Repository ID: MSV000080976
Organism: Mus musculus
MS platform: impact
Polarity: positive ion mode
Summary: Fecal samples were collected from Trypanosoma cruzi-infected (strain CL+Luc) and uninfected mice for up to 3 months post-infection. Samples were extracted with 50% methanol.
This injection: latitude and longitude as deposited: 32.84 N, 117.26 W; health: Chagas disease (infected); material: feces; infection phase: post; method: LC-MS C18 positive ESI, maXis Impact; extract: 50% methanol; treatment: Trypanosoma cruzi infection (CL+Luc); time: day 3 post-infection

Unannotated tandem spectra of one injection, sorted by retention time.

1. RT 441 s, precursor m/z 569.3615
99.0880:1 103.0444:1 117.0969:2 131.0761:1 142.9441:1 157.1106:1 165.0974:3 175.1386:1 313.1975:1 361.1865:2 371.2387:1 389.2525:1 419.2277:2 420.2352:1 477.2628:1 487.3301:1 533.3521:3 533.8542:2 535.3140:2 540.3595:2 540.8571:1 569.3617:100

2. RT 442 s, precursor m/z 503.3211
103.0819:2 121.1068:2 122.0360:2 131.0773:5 194.1108:2 201.1022:4 273.1734:2 389.2562:2 447.2896:2 457.2846:2 461.2625:3 467.2369:2 467.3098:35 467.7410:2 467.8150:21 468.3132:4 487.3309:2 500.3388:3 500.3876:3 501.2729:2 501.3539:21 503.3221:100

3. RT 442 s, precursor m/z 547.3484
104.1143:1 117.0963:1 131.0797:1 175.1383:2 184.0778:6 236.0807:1 313.2062:1 317.1615:2 375.2039:1 433.2449:1 487.2905:2 491.2902:1 504.3038:1 505.3266:2 511.3375:2 511.8348:1 512.3406:1 518.3372:2 518.8506:1 523.3323:2 545.3553:1 547.3481:100

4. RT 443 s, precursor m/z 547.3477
104.1125:4 117.0988:2 161.0893:1 175.1373:4 184.0781:9 187.0862:1 236.0773:1 317.1618:1 375.2018:3 433.2425:2 487.2833:3 491.2900:2 501.3294:1 505.3175:3 511.3365:2 511.8423:4 518.3440:3 518.8478:3 519.3421:1 523.3321:3 545.3593:2 547.3468:100

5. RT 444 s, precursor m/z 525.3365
104.1126:10 117.0957:3 125.0061:3 131.0786:2 142.9436:2 175.1354:1 184.0782:48 185.0826:3 258.1135:1 341.3101:4 389.2122:1 455.3452:3 483.2714:2 489.3290:3 496.3392:5 496.8324:3 497.3417:1 523.2898:1 525.3348:100

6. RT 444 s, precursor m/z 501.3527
131.0760:1 201.0997:2 230.1201:2 467.3119:9 467.8178:6 468.3209:1 498.3407:2 499.3353:7 499.3760:8 501.3564:100

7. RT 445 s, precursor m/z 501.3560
131.0763:1 131.0942:1 165.0954:1 259.1709:1 467.3136:6 467.8131:4 468.3157:1 498.3317:2 499.2661:1 499.3407:6 499.3814:5 501.3565:100

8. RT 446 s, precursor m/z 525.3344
104.1138:6 117.0956:2 125.0063:2 142.9459:2 175.1371:2 184.0784:31 185.0811:2 203.0960:1 313.1997:2 331.1773:1 331.2035:1 341.3075:4 389.2208:2 447.2622:2 455.3419:2 487.8413:1 496.3300:7 496.8359:3 505.3114:2 506.2972:2 506.3547:2 525.3347:100

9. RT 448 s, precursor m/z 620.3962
117.0988:2 131.0755:12 175.1383:3 195.0102:1 195.1317:1 293.2188:1 353.2048:3 371.2107:2 540.0067:3 584.3846:16 584.8864:10 585.3859:6 585.8920:1 591.3920:2 591.8984:1 616.8641:1 617.3923:4 618.3907:2 620.3956:100

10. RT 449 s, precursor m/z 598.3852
103.0803:1 115.0827:2 117.0961:3 123.1241:1 131.0766:9 132.0789:2 155.0409:1 175.1358:2 230.1242:2 233.1799:2 259.1413:2 279.2433:1 345.1854:1 369.3577:2 462.2657:1 562.3734:14 562.8722:14 563.3793:4 564.3768:1 569.3776:1 569.8805:1 598.3818:100

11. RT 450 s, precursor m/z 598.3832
117.0977:3 131.0432:1 131.0758:5 157.1284:1 175.1372:3 199.0282:1 233.1792:1 303.1469:1 313.2069:1 331.2147:1 419.2365:1 463.2780:1 562.3729:12 562.8769:7 563.3731:4 563.8724:1 564.3798:1 569.3765:1 569.8812:1 570.3887:1 595.3454:1 598.3827:100

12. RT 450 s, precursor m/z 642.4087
89.0679:2 99.0884:1 117.0963:5 131.0746:3 157.1250:1 165.0960:9 175.1378:4 186.1303:1 233.1787:1 331.2068:1 449.2365:2 469.3676:7 470.3719:2 507.2758:2 565.3179:1 606.3942:3 606.9030:2 607.4048:1 613.4081:3 623.3688:2 639.3633:1 642.4080:100

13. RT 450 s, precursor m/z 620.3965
108.0957:1 117.0958:3 131.0774:2 157.1260:1 165.0955:1 175.1375:5 194.1098:1 195.0081:1 233.1803:1 329.1570:1 347.1736:2 353.1940:1 389.2601:1 405.2098:1 477.9850:1 584.3854:4 584.8908:3 585.3804:1 591.3949:1 617.3969:1 618.4135:1 620.3957:100

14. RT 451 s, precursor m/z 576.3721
103.0830:1 115.0799:1 117.0948:3 131.0746:4 175.1369:2 233.1784:2 255.1584:2 375.2007:1 540.3564:10 540.8572:6 541.3638:4 541.8644:2 547.8641:1 549.3237:1 573.3574:2 576.3708:100

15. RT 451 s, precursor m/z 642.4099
99.0862:1 103.0450:2 117.0972:3 131.0755:3 133.0906:1 157.1302:1 165.0977:4 175.1392:2 233.1818:1 331.2130:1 333.1567:2 391.1956:2 447.2930:1 449.2318:1 469.3680:7 470.3751:1 606.3743:2 613.4062:3 613.9091:2 614.4099:1 623.3764:1 642.4096:100

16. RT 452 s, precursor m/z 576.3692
87.0513:1 103.0445:1 117.0968:3 131.0759:1 175.1380:3 265.0482:1 317.1596:1 331.2155:1 375.2037:1 433.2477:1 491.2868:2 540.3560:6 540.8598:2 541.3647:2 547.3636:1 549.3218:1 573.3748:2 576.3696:100

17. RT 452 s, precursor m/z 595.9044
87.0507:26 103.0446:39 103.0803:21 117.0966:88 131.0764:39 147.0718:25 151.0851:23 175.1385:100 233.1789:36 361.1876:42 419.2244:45 457.3298:35 477.2610:22 525.3448:24 535.3093:40 562.3746:59 562.8744:62 569.3769:77 569.8727:31 592.3887:21 593.3476:23 594.3536:21

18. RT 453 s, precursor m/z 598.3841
103.0447:1 117.0974:2 131.0748:1 157.1097:1 175.1397:2 205.1131:1 233.1794:1 303.1463:1 313.2021:1 361.1879:2 419.2253:2 477.2661:1 535.3068:1 562.3713:2 562.8707:1 569.3812:3 569.8813:1 570.3824:1 593.3556:1 596.3138:1 598.3827:100

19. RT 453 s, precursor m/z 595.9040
103.0459:47 108.0935:30 117.0973:100 131.0762:61 151.0820:24 175.1387:55 193.0688:28 233.1777:26 313.2036:29 361.1861:64 389.2526:21 419.2284:40 477.2682:38 535.3100:61 562.3719:65 562.8810:28 569.3821:54 569.8861:42 592.3962:28 592.8967:23 593.3560:42 594.3531:26

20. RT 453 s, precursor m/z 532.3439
103.0801:2 117.0964:2 131.0760:8 201.1032:2 230.1222:2 389.2571:1 447.2992:2 496.3319:45 496.8346:30 497.3388:10 497.8404:4 505.3364:2 529.3076:2 529.3575:2 530.3858:2 532.3429:100

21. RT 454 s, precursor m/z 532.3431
103.0812:2 117.0974:1 131.0770:8 194.1096:1 201.1010:2 230.1207:2 327.1827:2 447.2971:2 496.3327:39 496.8332:23 497.3401:6 497.8271:2 530.3148:2 530.3602:1 532.3438:100

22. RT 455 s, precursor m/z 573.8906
99.0885:25 103.0456:82 117.0973:100 118.1008:23 161.0859:18 175.1395:81 177.1395:21 233.1781:53 276.0665:44 291.2265:22 313.2037:32 317.1594:47 375.1992:46 433.2421:46 491.2845:51 540.3593:48 540.8530:32 547.3643:60 547.8753:40 549.3257:49 570.3795:24 570.8919:31

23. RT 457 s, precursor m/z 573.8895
81.0773:38 99.0872:32 103.0452:27 117.0974:100 131.0757:46 175.1374:44 276.0662:32 317.1626:31 331.2238:25 357.1854:28 375.2090:51 433.2388:27 487.3255:31 491.2843:54 540.3671:32 540.8619:26 547.3687:53 547.8734:45 549.3388:36 570.8826:43 571.3895:29 572.3302:34

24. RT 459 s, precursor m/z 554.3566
117.0610:1 117.0989:2 175.1403:1 184.0811:1 331.1761:2 331.2105:1 371.2433:1 389.2129:2 447.2531:2 447.2924:1 518.3473:1 525.3506:4 525.8546:2 526.3579:2 551.3453:1 552.3560:1 554.3565:100

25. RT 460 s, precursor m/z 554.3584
99.0859:1 117.0628:1 157.1101:1 175.1360:1 255.1644:1 313.2064:1 313.2747:1 331.1733:1 389.2175:2 389.2508:1 447.2506:1 447.2989:1 505.3040:1 506.3096:1 518.3452:1 525.3551:4 525.8537:2 526.3534:1 552.3442:1 554.3560:100

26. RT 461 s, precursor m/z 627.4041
117.0968:2 131.0764:6 175.1360:2 591.3946:10 591.8940:8 592.3930:3 593.3594:1 627.4030:100

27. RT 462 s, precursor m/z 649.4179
108.0939:1 117.0977:4 131.0756:5 175.1385:3 186.1267:2 255.1607:1 313.2038:1 389.2542:1 613.4039:6 613.9114:8 614.4053:3 620.4149:3 620.9155:2 647.4147:2 649.4157:100

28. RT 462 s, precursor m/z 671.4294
87.0514:1 103.0470:1 117.0978:5 118.1004:1 131.0761:4 157.1081:2 175.1385:4 186.1282:1 233.1788:1 235.1241:1 313.2011:1 333.1559:1 389.2548:1 450.2509:1 507.2815:2 565.3173:2 623.3521:2 635.4194:3 635.9115:2 642.4402:2 642.9284:2 671.4291:100

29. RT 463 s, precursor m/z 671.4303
99.0873:1 117.0960:5 157.1106:3 157.1289:2 158.0820:1 175.1380:4 186.1294:1 233.1787:2 313.2045:2 333.1596:1 348.2870:4 389.2563:1 391.2037:2 449.2403:2 455.3442:1 507.2790:2 623.3541:1 635.3909:1 635.4265:2 642.4306:4 642.9341:3 671.4290:100

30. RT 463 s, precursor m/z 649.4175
87.0508:1 99.0878:1 103.0453:1 115.0814:1 117.0975:5 131.0756:2 175.1393:3 186.1292:2 255.1571:1 331.2158:1 347.1732:1 389.2578:1 405.2094:2 521.2874:1 579.3345:1 613.4033:2 613.9112:1 620.4131:1 620.9081:1 637.3804:1 647.4284:1 649.4158:100

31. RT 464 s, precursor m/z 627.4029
81.0389:1 99.0876:2 103.0460:1 115.0800:1 117.0972:3 131.0752:1 157.1267:1 175.1386:3 186.1294:1 233.1795:2 313.2043:1 361.1873:2 419.2273:1 477.2705:1 535.3137:1 591.3885:2 591.8932:1 592.3956:1 598.4052:2 598.9014:2 599.4111:1 627.4033:100

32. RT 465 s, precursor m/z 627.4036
103.0457:1 117.0979:3 131.0763:1 157.1084:1 175.1385:3 233.1806:1 255.1585:1 303.1454:1 313.2005:2 331.2177:1 335.1935:1 361.1827:1 371.2442:1 419.2239:1 477.2666:1 535.3187:1 591.3927:1 593.3542:2 598.4016:2 598.9050:1 599.3959:1 627.4026:100

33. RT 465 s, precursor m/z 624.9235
103.0451:46 108.0927:16 117.0970:75 131.0765:17 157.1256:28 175.1372:64 186.1276:17 205.1100:16 233.1775:39 361.1849:30 389.2526:17 419.2311:30 447.2962:15 477.2648:24 535.3088:21 591.3943:17 591.8931:17 593.3542:16 598.4031:26 598.9033:28 622.0275:100 623.0310:17

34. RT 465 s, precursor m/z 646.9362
99.0887:19 103.0468:28 115.0802:18 117.0963:100 157.1081:27 175.1388:53 233.1783:30 291.2180:18 347.1724:27 389.2496:23 463.2583:34 471.3782:26 521.2917:35 579.3354:23 613.4106:27 613.9036:21 620.4086:35 620.9131:19 621.4200:29 637.3828:44 643.4332:70 643.9255:23

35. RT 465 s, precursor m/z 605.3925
87.0513:1 99.0883:1 103.0444:1 108.0924:1 117.0979:3 165.0969:6 175.1393:2 233.1795:1 313.2025:1 317.1618:1 375.2046:1 389.2531:1 433.2430:1 491.2817:1 569.3855:2 569.8776:1 570.3697:1 576.3895:2 576.8882:2 602.3956:1 603.4229:1 605.3901:100

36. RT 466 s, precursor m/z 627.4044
99.0880:1 103.0460:2 117.0963:3 131.0775:1 157.1271:1 175.1371:2 233.1805:1 255.1589:1 313.2008:2 361.1877:2 389.2550:1 419.2278:2 447.2944:1 477.2680:1 535.3110:2 591.3965:1 591.8977:1 593.3543:1 598.4020:2 598.8993:2 599.4012:1 627.4042:100

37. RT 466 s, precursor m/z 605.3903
103.0462:2 117.0970:3 131.0789:1 157.1239:1 165.0965:9 166.0992:1 175.1382:3 233.1795:1 255.1620:1 313.2021:1 317.1595:1 375.2023:1 431.3959:1 433.2457:2 491.2819:2 549.3299:2 569.8818:1 576.3812:1 576.8909:2 603.3840:1 603.4178:1 605.3903:100

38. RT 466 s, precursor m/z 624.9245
99.0857:15 103.0458:33 117.0976:87 175.1363:60 233.1793:31 303.1426:21 361.1863:36 371.2434:18 389.2522:26 419.2273:50 447.2951:20 477.2752:20 535.3156:34 540.0060:18 593.3535:28 594.3550:22 598.4033:41 598.9023:43 621.4136:36 621.9133:24 622.0316:100 623.0300:25

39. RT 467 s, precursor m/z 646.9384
87.0518:27 103.0440:21 117.0970:72 165.0954:39 175.1395:53 233.1811:35 255.1621:24 313.2000:32 347.1781:24 405.2124:22 471.3842:99 472.3871:40 521.2935:22 579.3336:25 613.9059:20 620.4071:41 620.9066:18 621.4203:24 637.3747:21 643.4292:100 643.9310:52 644.4307:23

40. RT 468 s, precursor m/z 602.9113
99.0887:15 103.0444:49 117.0971:100 131.0786:23 157.1071:15 165.0961:55 175.1370:51 233.1776:20 313.1999:22 375.2026:39 389.2589:21 433.2454:23 491.2796:16 545.3701:18 549.3314:24 576.3864:41 576.8872:38 577.3970:21 599.4020:35 599.9043:28 600.3993:20 601.3610:18

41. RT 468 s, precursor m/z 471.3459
151.0825:5 165.0957:6 205.1283:5 321.2822:13 471.3484:100

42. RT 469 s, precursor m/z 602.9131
87.0498:24 103.0450:68 117.0963:87 131.0755:34 165.0948:64 175.1429:28 186.1296:32 313.1980:25 375.2022:70 389.2549:30 433.2419:27 434.2484:29 491.2750:36 505.3322:31 542.6816:25 549.3204:37 569.8815:25 576.3886:100 576.8912:36 599.4020:52 599.9021:45 601.3611:25

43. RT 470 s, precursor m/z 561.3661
131.0708:6 525.3541:32 525.8503:25 526.8649:4 558.0198:9 558.3607:15 558.6997:8 559.3727:8 561.3629:100

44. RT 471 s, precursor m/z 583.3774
103.0831:1 117.0627:2 117.0971:5 119.0920:1 145.0920:3 175.1410:2 233.1739:1 252.1360:1 331.1761:2 389.2120:2 389.2516:2 447.2600:2 448.2602:1 505.2942:2 528.0099:1 547.3674:1 554.3751:4 554.8737:3 563.3409:2 583.3766:100

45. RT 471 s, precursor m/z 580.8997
117.0615:43 117.0976:49 175.1377:28 233.1816:20 331.1750:20 339.2900:17 389.2197:38 505.3090:24 554.3711:100 554.8704:27 555.3889:14 563.3578:19 564.3364:13 577.4064:14

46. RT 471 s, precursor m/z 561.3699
115.0792:5 117.0979:11 175.1387:7 525.3526:43 525.8552:30 526.3575:7 558.0236:21 558.3619:22 558.6931:13 559.3461:9 559.3865:12 561.3658:100

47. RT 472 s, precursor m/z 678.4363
103.0819:3 117.0956:5 131.0766:18 133.0918:3 175.1374:5 327.1762:3 405.2109:3 642.4222:15 642.9263:11 643.4326:7 675.4072:3 675.4481:5 676.4149:6 678.4383:100

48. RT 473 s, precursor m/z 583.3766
81.0388:1 115.0817:1 117.0590:2 117.0979:1 145.0909:1 157.1054:1 175.1319:1 255.1609:2 331.1767:1 331.2201:1 371.2447:1 389.2146:1 429.2804:1 447.2623:2 448.2629:1 448.2967:1 505.3032:2 554.3718:7 554.8754:4 555.3782:2 563.3439:1 583.3771:100

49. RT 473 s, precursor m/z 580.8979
117.0635:26 117.0968:28 157.1112:29 175.1355:38 233.1789:36 313.1984:23 331.1784:40 339.2922:24 371.2161:24 389.2176:51 389.2536:48 447.2570:28 447.2988:30 505.2996:48 506.3046:27 545.3642:23 554.3740:100 554.8759:65 563.3422:42 577.3893:25 577.8911:29 579.3602:29

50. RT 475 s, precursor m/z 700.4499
99.0873:1 103.0448:1 117.0970:6 157.1075:1 175.1375:5 176.1420:1 186.1296:2 233.1774:2 235.1222:1 291.2245:1 313.2015:1 331.2121:1 333.1542:1 389.2542:1 391.1959:2 447.2922:1 507.2799:1 565.3222:2 623.3632:2 671.4471:2 681.4055:2 700.4510:100

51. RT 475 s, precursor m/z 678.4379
81.0382:1 99.0862:1 103.0448:1 115.0826:2 117.0974:7 131.0769:2 165.0885:1 175.1378:3 186.1271:1 233.1774:3 347.1760:2 389.2452:1 521.2926:1 579.3385:1 637.3749:2 642.4297:2 642.9188:1 649.4356:2 649.9495:1 675.4068:1 676.4484:2 678.4367:100

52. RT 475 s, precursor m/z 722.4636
87.0503:2 99.0888:2 103.0439:2 115.0846:2 117.0962:8 175.1372:5 184.0778:2 186.1331:2 233.1758:3 319.1416:2 331.2158:2 371.2505:2 377.1791:3 389.2532:2 447.2963:2 493.2643:1 551.2997:3 609.3488:2 667.3908:2 686.4187:2 697.4246:1 722.4629:100

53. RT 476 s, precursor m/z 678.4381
99.0873:1 103.0454:1 117.0978:4 157.1068:1 157.1289:1 163.1049:1 175.1381:2 313.2016:1 347.1696:2 387.2361:1 389.2522:1 405.2120:2 447.3020:1 463.2492:2 521.2911:1 579.3390:2 637.3818:2 642.9183:1 649.4369:2 649.9390:1 676.4127:1 678.4367:100

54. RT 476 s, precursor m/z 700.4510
87.0516:1 99.0865:2 117.0974:4 157.1081:2 158.0771:1 175.1375:4 186.1282:2 233.1797:2 313.2037:2 333.1561:2 389.2537:1 391.1990:3 429.2814:1 447.2947:2 449.2431:1 565.3192:1 664.4228:1 671.4498:2 671.9599:1 672.4600:1 681.4025:2 700.4504:100

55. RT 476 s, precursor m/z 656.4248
81.0393:1 87.0505:1 101.1037:1 103.0433:1 115.0825:1 117.0969:4 131.0765:2 157.1289:2 175.1388:2 233.1779:2 234.1836:1 255.1638:1 303.1499:1 313.2006:1 361.1872:1 419.2261:2 477.2730:1 535.3063:1 620.9142:1 627.4207:2 651.3906:1 656.4241:100

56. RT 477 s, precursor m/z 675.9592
87.0516:27 103.0453:21 108.0929:22 117.0970:100 147.0724:22 157.1117:30 165.0882:21 175.1385:70 233.1774:44 249.1391:21 313.2046:23 347.1750:25 405.2122:55 447.2869:27 463.2614:36 521.2966:31 579.3457:30 637.3718:33 649.4432:31 649.9395:28 672.4465:70 672.9483:56

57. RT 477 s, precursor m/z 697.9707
99.0876:15 103.0450:15 117.0974:70 133.0913:10 157.1093:15 157.1292:10 175.1388:35 235.1224:11 313.1978:13 331.2092:11 389.2522:17 391.1983:12 507.2869:12 565.3188:14 623.3630:14 671.4471:20 671.9441:11 681.4070:18 693.9735:13 694.4661:100 694.9611:37 695.4600:14

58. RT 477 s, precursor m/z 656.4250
99.0872:1 103.0439:2 117.0969:5 157.1091:1 175.1381:4 176.1400:1 233.1805:1 313.2005:1 361.1852:1 371.2460:1 389.2533:1 419.2259:2 447.2994:1 477.2680:2 535.3138:1 593.3591:2 620.9131:1 627.4214:2 628.4215:1 651.3940:2 652.3998:1 656.4238:100

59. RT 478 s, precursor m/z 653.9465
87.0501:19 99.0869:21 103.0459:27 115.0803:28 117.0972:100 157.1074:35 175.1389:56 186.1279:17 205.1110:22 233.1786:37 313.2008:21 361.1851:25 371.2390:18 419.2308:36 447.3005:19 477.2621:22 535.3091:18 593.3537:33 627.4252:59 627.9236:31 650.4399:34 651.3961:44

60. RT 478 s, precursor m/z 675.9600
99.0865:28 103.0461:22 115.0830:28 117.0972:95 157.1089:31 175.1384:56 186.1294:21 233.1743:24 255.1603:18 347.1708:33 389.2505:32 390.2540:16 447.2930:19 463.2533:37 521.2967:25 579.3268:20 637.3699:24 638.3841:19 649.4348:34 649.9416:34 672.4451:100 672.9505:29

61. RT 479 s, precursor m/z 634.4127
87.0512:1 103.0464:2 117.0965:4 157.1284:1 175.1366:3 233.1797:1 313.2003:1 317.1593:1 331.2070:1 375.2012:1 389.2502:2 429.2884:1 433.2480:2 447.2945:1 491.2906:2 549.3243:1 598.3961:1 605.4113:2 605.9131:2 607.3669:2 631.4322:1 634.4106:100

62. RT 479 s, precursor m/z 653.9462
103.0458:35 115.0810:34 117.0965:91 157.1095:45 175.1373:89 186.1255:40 233.1791:68 303.1457:42 313.2003:57 361.1881:75 389.2561:42 419.2330:64 447.2954:46 477.2725:55 535.3173:71 593.3547:52 627.4203:100 627.9268:51 649.9413:34 650.4367:73 650.9353:55 651.3971:69

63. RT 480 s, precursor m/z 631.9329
87.0502:33 99.0865:17 103.0461:41 115.0810:20 117.0973:72 157.1286:21 161.0854:29 175.1372:100 233.1798:20 313.2081:24 317.1631:22 375.1959:33 389.2518:20 433.2426:49 447.2956:21 491.2851:41 549.3239:30 605.4102:63 605.9082:32 607.3672:47 628.4147:28 628.9158:17
